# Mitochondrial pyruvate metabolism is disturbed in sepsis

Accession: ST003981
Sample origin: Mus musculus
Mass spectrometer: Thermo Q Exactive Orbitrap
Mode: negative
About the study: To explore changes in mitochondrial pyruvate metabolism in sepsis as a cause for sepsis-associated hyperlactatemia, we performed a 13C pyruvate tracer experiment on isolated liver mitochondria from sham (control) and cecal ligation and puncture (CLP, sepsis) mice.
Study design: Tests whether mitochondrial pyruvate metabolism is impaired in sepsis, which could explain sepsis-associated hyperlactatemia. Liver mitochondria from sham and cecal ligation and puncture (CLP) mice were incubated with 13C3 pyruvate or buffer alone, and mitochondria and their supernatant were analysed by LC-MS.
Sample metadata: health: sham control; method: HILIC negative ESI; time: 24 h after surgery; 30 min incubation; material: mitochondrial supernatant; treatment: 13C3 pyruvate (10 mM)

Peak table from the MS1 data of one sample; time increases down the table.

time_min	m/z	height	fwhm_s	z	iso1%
30.18	142.124	4.0e6	15	-	-
30.19	386.289	1.4e6	15	1	22
30.19	376.261	1.3e6	12	1	19
30.19	340.284	5.3e5	12	-	-
30.19	424.352	3.6e5	20	-	-
30.19	346.258	3.0e5	21	-	-
30.20	512.443	5.0e5	24	-	-
30.20	394.314	4.5e5	15	-	-
30.21	341.279	5.0e5	45	-	-
30.21	493.328	3.9e5	20	-	-
30.21	486.427	3.1e5	20	-	-
30.22	425.256	2.0e6	10	1	22
30.23	319.226	1.4e6	14	1	19
30.23	866.586	7.5e5	56	-	-
30.24	197.154	1.7e6	13	-	-
30.24	388.284	5.2e5	13	-	-
30.24	356.269	3.2e5	13	-	-
30.25	393.310	1.6e6	14	-	-
30.25	345.192	6.4e5	13	-	-
30.25	143.127	3.7e5	16	-	-
30.25	290.175	3.3e5	11	-	-
30.26	430.364	2.5e6	16	-	-
30.26	478.328	5.7e5	14	-	-
30.26	487.353	5.4e5	24	-	-
30.26	212.070	4.8e5	6	-	-
30.27	382.269	3.2e5	11	-	-
30.27	372.293	3.0e5	14	-	-
30.28	469.283	1.1e6	12	-	-
30.28	370.342	8.2e5	15	-	-
30.28	418.306	4.6e5	14	-	-
30.28	519.380	3.1e5	27	-	-
30.29	213.074	4.9e5	6	-	-
30.29	332.269	3.0e5	151	-	-
30.31	251.201	1.3e6	12	1	19
30.32	392.290	2.8e6	312	1	10
30.32	431.367	6.2e5	14	-	-
30.32	844.601	3.3e5	16	-	-
30.32	431.312	1.1e6	20	-	-
30.32	507.380	3.7e5	248	-	-
30.32	86.061	3.1e5	41	-	-
30.32	301.164	3.1e5	10	-	-
30.33	304.227	8.1e5	17	-	-
30.33	513.310	5.8e5	11	-	-
30.34	196.170	1.8e6	22	1	16
30.34	384.252	3.3e5	12	-	-
30.36	556.470	4.2e5	32	-	-
30.36	220.146	3.3e5	12	-	-
30.37	361.185	5.3e5	12	-	-
30.37	321.209	5.0e5	10	-	-
30.38	114.092	1.8e6	20	-	-
30.38	346.248	1.7e6	13	1	26
30.38	391.272	1.2e6	26	1	21
30.38	254.175	3.9e5	24	-	-
30.39	406.270	1.3e6	12	1	29
30.39	239.201	6.2e5	26	-	-
30.39	404.304	4.3e5	20	-	-
30.40	311.269	3.5e5	17	-	-
30.41	428.348	4.8e6	14	1	24
30.41	368.326	2.9e6	21	1	23
30.41	159.122	9.7e5	37	-	-
30.41	272.222	7.7e5	13	-	-
30.41	393.269	3.9e5	26	-	-
30.42	401.301	1.9e6	38	-	-
30.42	413.337	1.5e6	18	-	-
30.42	331.266	1.4e6	305	-	-
30.42	512.407	3.2e5	36	-	-
30.43	416.300	1.7e6	24	-	-
30.43	496.411	1.6e6	18	1	32
30.44	227.212	7.1e6	16	1	14
30.44	427.317	6.5e6	16	1	26
30.44	393.284	4.6e5	254	-	-
30.45	254.370	3.0e6	2	-	-
30.45	139.076	1.0e6	18	-	-
30.45	402.304	4.4e5	25	-	-
30.46	403.272	8.8e5	14	-	-
30.47	213.074	4.8e5	13	-	-
30.47	471.343	4.3e5	72	-	-
30.47	414.340	3.8e5	18	-	-
30.47	398.309	3.4e5	25	-	-
30.48	417.304	4.6e5	24	-	-
30.49	406.306	1.5e6	332	-	-
30.49	248.201	1.0e6	13	-	-
30.49	353.315	6.9e5	14	-	-
30.49	366.311	4.4e5	14	-	-
30.50	335.269	3.4e5	17	-	-
30.50	295.238	3.3e5	37	-	-
30.51	413.373	6.3e6	14	1	26
30.52	405.303	6.7e6	331	-	-
30.52	240.233	1.1e6	12	1	19
30.52	256.375	4.2e5	12	-	-
30.52	254.363	4.1e5	3	-	-
30.53	283.238	4.9e6	16	1	17
30.55	340.284	6.1e5	16	-	-
30.55	314.391	5.4e5	12	-	-
30.55	501.354	9.2e5	19	1	30
30.56	415.352	6.9e5	28	-	-
30.56	497.359	3.4e5	31	-	-
30.57	252.358	1.7e6	13	-	-
30.57	586.646	3.8e5	10	-	-
30.57	457.327	3.7e5	33	-	-
30.59	209.142	3.5e5	12	-	-
30.60	526.459	2.2e6	20	1	30
30.60	353.279	1.5e6	16	1	22
30.61	486.390	8.4e5	54	-	-
30.62	469.383	4.3e5	28	-	-
30.63	408.358	8.5e5	24	1	29
30.64	227.201	8.2e6	12	1	15
30.64	426.369	5.8e5	48	-	-
30.64	484.411	3.4e5	36	-	-
30.64	254.365	3.3e5	5	-	-
30.65	172.098	3.3e6	17	-	-
30.66	369.274	1.5e6	16	1	27
30.66	338.268	7.3e5	14	-	-
30.66	364.320	3.7e5	20	-	-
30.67	424.342	1.9e6	18	-	-
30.67	452.337	3.9e5	21	-	-
30.67	454.372	3.3e5	34	-	-
30.68	417.332	3.0e6	26	-	-
30.68	241.217	1.4e6	16	-	-
30.68	844.600	3.3e5	27	-	-
30.70	212.070	4.9e5	25	-	-
30.71	465.406	4.9e5	16	-	-
30.72	499.338	6.5e5	15	-	-
30.72	325.077	5.7e5	13	-	-
30.72	425.345	5.0e5	20	-	-
30.73	353.268	7.9e5	16	1	23
30.73	418.335	6.8e5	26	-	-
30.73	393.293	3.5e5	14	-	-
30.74	355.294	7.3e6	28	-	-
30.74	483.380	2.9e6	17	1	29
30.74	403.316	1.0e6	37	-	-
30.74	423.358	7.9e5	18	1	29
30.74	530.369	7.4e5	13	-	-
30.76	254.248	2.7e6	14	-	-
30.76	299.269	1.5e6	27	1	21
30.77	356.298	1.7e6	27	-	-
30.77	324.253	5.3e5	14	-	-
30.78	285.253	3.7e5	110	-	-
30.78	255.251	5.5e5	13	-	-
30.78	475.353	3.7e5	74	-	-
30.79	318.242	3.9e6	12	1	21
30.79	239.059	8.2e5	12	-	-
30.79	286.237	6.4e5	14	-	-
30.79	297.242	3.2e5	13	-	-
30.80	322.273	6.1e5	13	-	-
30.80	554.454	3.7e5	14	-	-
30.81	382.294	3.9e6	13	1	22
30.82	444.343	1.7e6	17	-	-
30.82	519.380	3.7e5	21	-	-
30.84	473.282	5.0e6	10	1	31
30.85	409.342	1.0e6	37	1	28
30.85	283.274	5.6e5	12	-	-
30.85	411.358	3.6e5	26	-	-
30.86	359.289	1.2e6	27	-	-
30.86	844.601	3.8e5	10	-	-
30.86	412.269	3.4e5	23	-	-
30.87	384.321	8.7e5	16	1	26
30.88	384.172	5.0e5	96	-	-
30.89	479.348	3.4e5	41	-	-
30.90	407.326	9.9e5	53	-	-
30.90	471.380	7.5e5	28	1	30
30.90	844.602	4.0e5	10	-	-
30.90	299.258	3.7e5	18	-	-
30.91	468.380	1.5e6	27	-	-
30.91	225.197	6.1e5	14	-	-
30.93	486.427	4.6e5	33	-	-
30.95	253.216	4.7e6	14	-	-
30.95	372.274	3.3e5	28	-	-
30.96	401.337	1.8e6	25	-	-
30.97	442.364	6.2e5	13	-	-
30.97	212.070	5.7e5	32	-	-
30.98	323.269	4.4e5	25	-	-
30.98	382.342	3.4e5	12	-	-
30.99	87.009	2.7e6	35	-	-
30.99	254.220	8.5e5	13	-	-
30.99	341.315	4.7e5	16	-	-
31.00	814.558	1.5e6	270	-	-
31.01	402.340	5.1e5	24	-	-
31.01	439.353	3.8e5	36	-	-
31.01	317.210	3.6e5	22	-	-
31.02	314.269	7.4e5	11	-	-
31.02	481.400	4.8e5	31	-	-
31.03	455.348	1.0e6	17	1	31
31.03	844.602	4.2e5	6	-	-
31.03	379.331	3.2e5	22	-	-
31.03	398.309	3.2e5	17	-	-
31.03	448.317	7.8e5	14	-	-
31.03	385.170	4.8e5	109	-	-
31.04	323.152	1.1e6	71	-	-
31.04	388.295	6.3e5	14	1	32
31.04	312.253	5.0e5	28	-	-
31.05	469.400	4.5e5	14	-	-
31.06	383.173	4.8e6	121	1	11
31.09	212.080	4.2e5	24	-	-
31.10	376.320	8.2e5	16	1	30
31.10	414.285	4.1e5	16	-	-
31.15	528.474	1.1e6	67	-	-
31.16	254.248	4.3e6	13	-	-
31.18	125.097	6.5e5	14	-	-
31.18	529.478	3.7e5	54	-	-
